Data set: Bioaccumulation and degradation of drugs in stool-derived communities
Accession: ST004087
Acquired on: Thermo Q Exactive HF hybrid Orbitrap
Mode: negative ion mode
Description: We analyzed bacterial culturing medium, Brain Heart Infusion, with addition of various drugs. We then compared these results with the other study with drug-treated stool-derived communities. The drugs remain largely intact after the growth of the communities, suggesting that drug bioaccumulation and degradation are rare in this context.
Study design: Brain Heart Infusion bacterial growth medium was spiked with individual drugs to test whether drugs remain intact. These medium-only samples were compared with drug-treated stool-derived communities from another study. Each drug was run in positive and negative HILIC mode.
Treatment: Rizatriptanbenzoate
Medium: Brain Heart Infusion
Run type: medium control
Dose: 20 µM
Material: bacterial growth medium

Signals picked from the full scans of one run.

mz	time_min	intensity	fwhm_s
507.141	1.70	1.9e5	3
360.998	1.70	1.8e5	6
572.258	1.70	1.8e5	3
313.032	1.70	1.8e5	11
259.094	1.70	1.6e5	6
517.149	1.70	1.5e5	2
181.036	1.70	1.5e5	3
291.083	1.70	1.5e5	4
245.077	1.70	1.3e5	4
379.101	1.71	1.1e6	2
435.119	1.71	5.9e5	3
260.114	1.71	5.6e5	5
92.024	1.71	4.0e5	5
386.132	1.71	3.0e5	7
493.125	1.71	2.0e5	3
173.926	1.71	1.9e5	6
437.241	1.71	1.7e5	11
89.265	1.71	1.6e5	3
472.103	1.71	1.4e5	4
302.560	1.71	1.4e5	4
263.071	1.72	5.7e5	5
273.146	1.72	3.5e5	7
317.978	1.72	3.3e5	5
349.127	1.72	2.5e5	3
235.082	1.72	1.8e5	6
296.125	1.72	1.8e5	3
267.010	1.72	1.8e5	10
214.085	1.72	1.6e5	3
315.028	1.72	1.4e5	6
508.216	1.72	1.4e6	5
198.088	1.72	1.2e6	5
188.002	1.72	9.2e5	6
169.098	1.72	5.4e5	5
354.106	1.72	4.5e5	6
335.112	1.72	3.2e5	3
347.111	1.72	3.0e5	2
471.185	1.72	2.6e5	3
358.198	1.72	2.5e5	9
402.129	1.72	2.1e5	2
220.065	1.72	1.5e5	5
226.995	1.72	1.4e5	5
370.198	1.72	1.3e5	3
476.179	1.73	6.3e5	3
201.088	1.73	6.1e5	6
567.196	1.73	4.4e5	3
488.179	1.73	3.4e5	3
490.195	1.73	2.5e5	4
127.050	1.73	2.4e5	3
370.100	1.73	2.2e5	3
192.033	1.73	1.6e5	6
132.030	1.73	1.3e5	15
281.088	1.74	1.3e6	7
155.082	1.74	7.1e5	3
383.132	1.74	4.2e5	6
300.157	1.74	3.6e5	4
139.051	1.74	3.5e5	3
305.042	1.74	3.0e5	4
204.981	1.74	2.7e5	5
146.045	1.74	2.4e5	26
299.125	1.74	2.4e5	4
413.168	1.74	2.4e5	3
292.083	1.74	1.9e5	7
349.013	1.74	1.8e5	3
313.013	1.74	1.4e5	6
341.085	1.74	1.3e5	5
78.025	1.75	9.2e5	5
148.043	1.75	9.1e5	5
191.049	1.75	8.7e5	4
78.023	1.75	8.7e5	5
458.146	1.75	6.6e5	3
298.997	1.75	6.2e5	4
399.152	1.75	5.5e5	3
167.082	1.75	4.5e5	4
408.117	1.75	4.5e5	4
411.153	1.75	4.2e5	3
200.069	1.75	2.6e5	3
421.135	1.75	2.5e5	2
433.135	1.75	2.3e5	2
364.067	1.75	2.0e5	3
453.072	1.75	2.0e5	3
349.076	1.75	1.9e5	6
116.542	1.75	1.7e5	3
116.544	1.75	1.7e5	3
310.998	1.75	1.7e5	4
96.959	1.75	1.6e5	4
78.274	1.75	1.5e5	5
495.131	1.75	1.5e5	3
412.088	1.75	1.5e5	4
373.123	1.75	1.4e5	4
78.275	1.75	1.4e5	4
352.048	1.75	1.4e5	3
404.088	1.75	1.3e5	3
305.024	1.75	1.3e5	3
541.172	1.75	1.2e6	3
512.158	1.75	8.1e5	3
329.135	1.75	6.5e5	6
350.051	1.75	4.1e5	3
267.060	1.75	3.7e5	4
526.227	1.75	3.4e5	3
244.130	1.75	2.4e5	7
201.034	1.75	2.1e5	5
385.173	1.75	1.8e5	3
247.039	1.75	1.6e5	4
293.115	1.75	1.4e5	3
428.204	1.75	1.4e5	3
413.025	1.75	1.3e5	6
249.055	1.76	1.4e6	5
291.099	1.76	1.1e6	3
321.109	1.76	8.2e5	2
366.014	1.76	7.1e5	5
411.225	1.76	4.8e5	6
474.094	1.76	3.6e5	3
540.177	1.76	2.9e5	3
412.020	1.76	2.6e5	6
187.018	1.76	1.8e5	5
356.183	1.76	1.7e5	4
190.072	1.76	1.7e5	3
281.026	1.76	1.6e5	9
279.059	1.76	1.5e5	6
295.042	1.76	1.5e5	4
558.196	1.76	1.4e5	2
94.994	1.77	7.2e5	17
136.991	1.77	5.0e5	7
358.145	1.77	3.8e5	5
362.092	1.77	3.6e5	5
425.143	1.77	1.9e5	4
174.022	1.77	1.7e5	6
290.034	1.77	1.6e5	12
202.018	1.77	1.5e5	3
595.285	1.77	1.4e5	3
368.183	1.77	1.4e5	6
189.931	1.77	1.4e5	10
328.188	1.77	8.5e5	7
75.008	1.77	8.3e5	2
428.142	1.77	2.8e5	3
314.136	1.77	1.9e5	15
453.211	1.77	1.5e5	5
290.115	1.78	6.5e5	3
356.121	1.79	5.1e5	5
348.178	1.79	4.6e5	3
336.120	1.79	2.5e5	3
141.019	1.79	1.5e5	3
92.006	1.79	1.4e5	28
369.140	1.79	1.3e5	2
319.078	1.80	5.2e5	5
360.178	1.80	1.9e5	3
362.194	1.80	1.4e5	3
146.938	1.80	1.2e6	24
162.042	1.80	4.1e5	3
350.143	1.80	2.3e5	3
338.110	1.80	1.9e5	3
404.183	1.80	1.4e5	4
215.067	1.80	1.3e5	7
113.035	1.81	1.5e6	2
250.057	1.81	2.9e5	4
204.051	1.81	2.6e5	3
280.068	1.81	2.1e5	3
184.074	1.81	2.0e5	3
309.101	1.81	1.7e5	4
173.104	1.81	1.3e5	12
186.113	1.82	9.6e5	5
165.078	1.82	5.6e5	3
294.028	1.82	2.5e5	3
262.091	1.82	1.5e5	3
282.156	1.82	1.5e5	3
224.114	1.82	5.8e5	3
241.083	1.82	5.7e5	8
312.167	1.82	1.7e5	3
211.083	1.82	1.6e5	3
212.104	1.82	1.3e5	4
143.045	1.83	1.0e6	4
245.078	1.83	5.0e5	3
102.948	1.83	2.3e5	21
254.125	1.83	1.7e5	2
94.994	1.84	5.1e5	2
169.061	1.84	1.8e5	4
425.241	1.84	1.2e6	9
197.056	1.84	2.3e5	4
174.933	1.84	2.0e5	6
268.157	1.84	1.8e5	3
184.061	1.85	7.1e5	4
255.072	1.85	5.8e5	3
313.114	1.85	5.5e5	3
99.044	1.85	4.5e5	4
174.040	1.85	4.1e5	13
245.114	1.85	3.2e5	4
261.088	1.85	2.7e5	3
494.201	1.85	2.0e5	3
298.055	1.85	1.6e5	2
244.130	1.85	1.5e5	3
101.004	1.85	1.5e5	6
270.146	1.85	1.4e5	14
376.209	1.85	1.3e5	3
415.184	1.85	1.3e5	3
600.251	1.86	1.5e6	8
215.049	1.86	3.4e5	3
485.262	1.86	2.0e5	4
467.251	1.86	1.6e5	3
508.278	1.86	1.5e5	4
154.062	1.86	1.4e5	3
